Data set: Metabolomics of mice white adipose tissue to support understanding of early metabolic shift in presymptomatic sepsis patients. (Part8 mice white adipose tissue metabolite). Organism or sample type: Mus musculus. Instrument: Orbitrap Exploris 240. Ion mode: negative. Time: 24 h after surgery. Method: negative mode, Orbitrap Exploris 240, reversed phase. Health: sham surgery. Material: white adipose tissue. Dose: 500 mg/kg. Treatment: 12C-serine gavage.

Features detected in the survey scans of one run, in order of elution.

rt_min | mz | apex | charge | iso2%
12.20 | 105.017 | 2.9e4 | - | -
12.20 | 186.888 | 2.9e4 | - | -
12.20 | 450.843 | 2.9e4 | - | -
12.21 | 672.780 | 4.4e4 | - | -
12.21 | 493.819 | 2.8e4 | - | -
12.22 | 204.974 | 3.8e4 | - | -
12.22 | 333.864 | 3.5e4 | - | -
12.22 | 526.182 | 2.7e4 | - | -
12.22 | 579.813 | 2.6e4 | - | -
12.23 | 357.922 | 4.2e4 | - | -
12.23 | 89.941 | 3.8e4 | - | -
12.23 | 290.890 | 3.2e4 | - | -
12.24 | 102.934 | 7.5e4 | - | -
12.24 | 141.936 | 3.5e4 | - | -
12.24 | 319.890 | 3.4e4 | - | -
12.24 | 343.893 | 3.2e4 | - | -
12.24 | 562.777 | 2.7e4 | - | -
12.25 | 162.934 | 3.0e4 | - | -
12.26 | 241.914 | 7.5e4 | - | -
12.26 | 209.919 | 3.9e4 | - | -
12.26 | 235.827 | 3.7e4 | - | -
12.26 | 142.929 | 3.6e4 | - | -
12.26 | 507.876 | 3.6e4 | - | -
12.26 | 86.947 | 3.5e4 | - | -
12.26 | 690.750 | 3.3e4 | - | -
12.26 | 202.929 | 3.3e4 | - | -
12.26 | 262.858 | 3.0e4 | - | -
12.27 | 216.870 | 4.5e4 | - | -
12.27 | 135.895 | 3.4e4 | - | -
12.27 | 397.139 | 3.2e4 | - | -
12.27 | 398.887 | 2.7e4 | - | -
12.28 | 624.707 | 4.8e4 | - | -
12.28 | 270.971 | 4.7e4 | - | -
12.28 | 466.796 | 3.5e4 | - | -
12.28 | 860.677 | 3.5e4 | - | -
12.28 | 594.838 | 3.0e4 | - | -
12.28 | 199.894 | 3.0e4 | - | -
12.30 | 219.951 | 1.2e5 | - | -
12.30 | 372.901 | 3.6e4 | - | -
12.30 | 147.942 | 3.5e4 | - | -
12.30 | 611.718 | 3.4e4 | - | -
12.30 | 344.864 | 3.2e4 | - | -
12.30 | 306.908 | 2.7e4 | - | -
12.31 | 199.887 | 4.5e4 | - | -
12.31 | 166.994 | 4.0e4 | - | -
12.31 | 130.984 | 3.0e4 | - | -
12.32 | 464.803 | 4.6e4 | - | -
12.32 | 756.740 | 2.9e4 | - | -
12.33 | 463.890 | 4.0e4 | - | -
12.33 | 238.858 | 3.8e4 | - | -
12.33 | 348.839 | 3.6e4 | - | -
12.33 | 324.908 | 3.3e4 | - | -
12.34 | 100.953 | 3.1e4 | - | -
12.35 | 172.894 | 3.8e4 | - | -
12.35 | 522.776 | 3.6e4 | - | -
12.35 | 221.842 | 3.5e4 | - | -
12.35 | 186.888 | 3.3e4 | - | -
12.35 | 275.879 | 3.1e4 | - | -
12.35 | 403.850 | 3.1e4 | - | -
12.35 | 679.705 | 3.1e4 | - | -
12.35 | 193.997 | 2.8e4 | - | -
12.36 | 380.922 | 5.0e4 | - | -
12.36 | 181.907 | 3.9e4 | - | -
12.36 | 407.879 | 3.4e4 | - | -
12.36 | 414.851 | 3.2e4 | - | -
12.36 | 617.767 | 3.0e4 | - | -
12.36 | 203.074 | 3.0e4 | - | -
12.36 | 174.961 | 2.9e4 | - | -
12.37 | 288.936 | 4.5e4 | - | -
12.37 | 557.871 | 3.9e4 | - | -
12.37 | 271.874 | 3.5e4 | - | -
12.37 | 561.865 | 3.0e4 | - | -
12.37 | 256.921 | 2.9e4 | - | -
12.37 | 495.791 | 2.7e4 | - | -
12.38 | 452.923 | 3.9e4 | - | -
12.38 | 314.848 | 3.5e4 | - | -
12.38 | 748.724 | 3.4e4 | - | -
12.38 | 260.902 | 3.0e4 | - | -
12.38 | 86.947 | 2.9e4 | - | -
12.39 | 218.952 | 4.0e4 | - | -
12.39 | 146.884 | 3.7e4 | - | -
12.39 | 744.785 | 3.3e4 | - | -
12.39 | 191.946 | 3.3e4 | - | -
12.39 | 262.858 | 3.2e4 | - | -
12.39 | 321.889 | 3.1e4 | - | -
12.40 | 454.135 | 5.1e4 | - | -
12.40 | 330.899 | 3.6e4 | - | -
12.40 | 330.827 | 3.3e4 | - | -
12.40 | 579.811 | 3.3e4 | - | -
12.40 | 456.131 | 3.2e4 | - | -
12.40 | 669.749 | 3.0e4 | - | -
12.40 | 257.906 | 2.7e4 | - | -
12.40 | 493.819 | 2.7e4 | - | -
12.42 | 102.934 | 8.4e4 | - | -
12.42 | 518.831 | 4.3e4 | - | -
12.42 | 474.781 | 4.0e4 | - | -
12.42 | 256.868 | 3.9e4 | - | -
12.42 | 608.736 | 3.4e4 | - | -
12.43 | 276.896 | 3.1e4 | - | -
12.43 | 157.863 | 3.0e4 | - | -
